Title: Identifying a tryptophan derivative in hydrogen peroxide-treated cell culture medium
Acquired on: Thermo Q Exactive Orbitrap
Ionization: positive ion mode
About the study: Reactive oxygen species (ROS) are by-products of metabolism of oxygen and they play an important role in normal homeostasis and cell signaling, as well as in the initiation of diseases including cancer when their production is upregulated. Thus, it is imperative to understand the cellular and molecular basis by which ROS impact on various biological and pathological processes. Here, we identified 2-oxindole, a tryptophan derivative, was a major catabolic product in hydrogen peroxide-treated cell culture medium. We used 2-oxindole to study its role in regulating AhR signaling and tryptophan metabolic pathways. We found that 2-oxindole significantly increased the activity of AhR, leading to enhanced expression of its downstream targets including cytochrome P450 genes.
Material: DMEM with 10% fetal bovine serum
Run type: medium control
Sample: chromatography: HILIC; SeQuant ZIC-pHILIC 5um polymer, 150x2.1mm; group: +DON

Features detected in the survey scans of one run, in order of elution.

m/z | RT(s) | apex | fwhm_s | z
212.2056 | 220 | 3.0e5 | 13 | -
174.1487 | 220 | 2.1e5 | 14 | -
184.1443 | 220 | 1.6e5 | 13 | -
355.3016 | 220 | 1.2e5 | 34 | 1
147.1126 | 220 | 1.0e5 | 20 | -
363.1830 | 220 | 6.8e4 | 92 | -
138.0912 | 220 | 6.5e4 | 19 | -
160.0537 | 220 | 5.4e4 | 13 | -
383.2163 | 220 | 4.8e4 | 34 | -
105.0427 | 220 | 4.6e4 | 19 | -
151.0754 | 220 | 4.2e4 | 38 | -
129.0658 | 222 | 1.2e5 | 18 | -
213.0727 | 222 | 1.0e5 | 29 | -
194.7927 | 222 | 9.9e4 | 14 | -
171.0762 | 222 | 9.4e4 | 20 | -
148.0764 | 222 | 7.2e4 | 14 | -
141.1021 | 222 | 6.6e4 | 18 | -
258.0729 | 222 | 6.3e4 | 22 | -
164.0539 | 222 | 5.8e4 | 35 | -
195.4510 | 222 | 5.8e4 | 9 | -
306.9102 | 222 | 5.6e4 | 17 | -
194.0599 | 222 | 5.3e4 | 17 | -
157.0857 | 222 | 5.1e4 | 14 | -
148.0391 | 222 | 5.0e4 | 9 | -
176.1277 | 222 | 3.9e4 | 17 | -
224.9525 | 222 | 3.9e4 | 20 | -
111.0556 | 223 | 1.6e5 | 23 | -
227.1747 | 223 | 8.4e4 | 23 | -
124.0757 | 223 | 6.2e4 | 17 | -
256.9287 | 223 | 4.7e4 | 6 | -
194.0844 | 223 | 4.6e4 | 18 | -
248.0580 | 223 | 4.5e4 | 15 | -
150.0911 | 223 | 4.1e4 | 16 | -
298.3458 | 224 | 1.1e5 | 33 | -
134.0712 | 224 | 1.0e5 | 14 | -
195.2221 | 224 | 9.3e4 | 14 | -
195.0241 | 224 | 8.7e4 | 9 | -
184.1333 | 224 | 5.2e4 | 13 | -
256.0581 | 224 | 4.3e4 | 20 | -
449.2200 | 224 | 4.0e4 | 17 | -
180.1590 | 224 | 3.9e4 | 45 | -
244.1537 | 224 | 3.7e4 | 6 | -
98.0717 | 225 | 4.6e5 | 5 | -
136.0215 | 225 | 2.9e5 | 23 | -
240.1797 | 225 | 2.9e5 | 5 | -
122.0714 | 225 | 1.6e5 | 9 | -
140.0817 | 225 | 1.4e5 | 5 | -
154.0973 | 225 | 9.5e4 | 28 | -
137.0820 | 225 | 9.2e4 | 5 | -
118.0864 | 225 | 6.6e4 | 64 | -
127.0866 | 225 | 6.2e4 | 63 | -
203.2228 | 225 | 4.8e4 | 17 | -
109.0763 | 225 | 4.2e4 | 41 | -
195.0592 | 227 | 3.3e5 | 14 | 1
193.0426 | 227 | 5.4e4 | 11 | -
180.9811 | 227 | 5.1e4 | 15 | -
198.0009 | 227 | 3.7e4 | 11 | -
252.1433 | 228 | 4.9e5 | 32 | 1
103.0869 | 228 | 2.7e5 | 16 | -
208.1173 | 228 | 1.5e5 | 27 | -
148.0424 | 228 | 4.9e4 | 17 | -
195.3207 | 228 | 4.4e4 | 13 | -
257.0986 | 229 | 1.7e5 | 28 | -
221.1690 | 229 | 1.6e5 | 40 | -
176.0704 | 229 | 7.9e4 | 31 | -
194.9750 | 229 | 6.6e4 | 8 | -
126.0913 | 229 | 4.9e4 | 39 | -
183.0916 | 229 | 4.4e4 | 13 | -
195.0742 | 230 | 4.3e5 | 8 | -
143.0815 | 230 | 1.1e5 | 25 | -
189.1231 | 230 | 1.1e5 | 24 | -
264.1432 | 230 | 3.9e4 | 29 | -
195.1734 | 232 | 3.8e5 | 8 | -
270.3145 | 232 | 1.6e5 | 40 | -
265.9593 | 232 | 7.1e4 | 52 | -
75.1004 | 232 | 4.7e4 | 64 | -
192.0739 | 232 | 3.8e4 | 18 | -
151.1295 | 234 | 3.9e5 | 6 | -
199.0747 | 234 | 4.7e4 | 18 | -
222.0687 | 234 | 3.9e4 | 14 | -
235.0971 | 236 | 4.5e4 | 22 | -
133.0760 | 236 | 4.0e4 | 9 | -
168.1617 | 237 | 2.6e5 | 13 | -
138.0661 | 237 | 1.4e5 | 18 | -
270.9410 | 237 | 1.3e5 | 13 | -
332.9632 | 237 | 1.2e5 | 10 | -
236.1201 | 237 | 8.9e4 | 30 | -
110.0604 | 237 | 7.4e4 | 30 | -
192.0683 | 237 | 5.6e4 | 23 | -
332.3299 | 237 | 5.1e4 | 49 | -
272.9392 | 237 | 5.1e4 | 14 | -
131.0895 | 238 | 1.1e5 | 22 | -
170.0921 | 238 | 9.3e4 | 25 | -
265.0686 | 238 | 6.9e4 | 25 | -
340.3926 | 238 | 6.5e4 | 71 | -
168.0827 | 239 | 2.7e5 | 15 | -
146.0809 | 239 | 1.1e5 | 18 | -
173.0708 | 239 | 6.1e4 | 22 | -
169.0758 | 239 | 6.0e4 | 16 | -
153.0655 | 241 | 9.8e4 | 21 | -
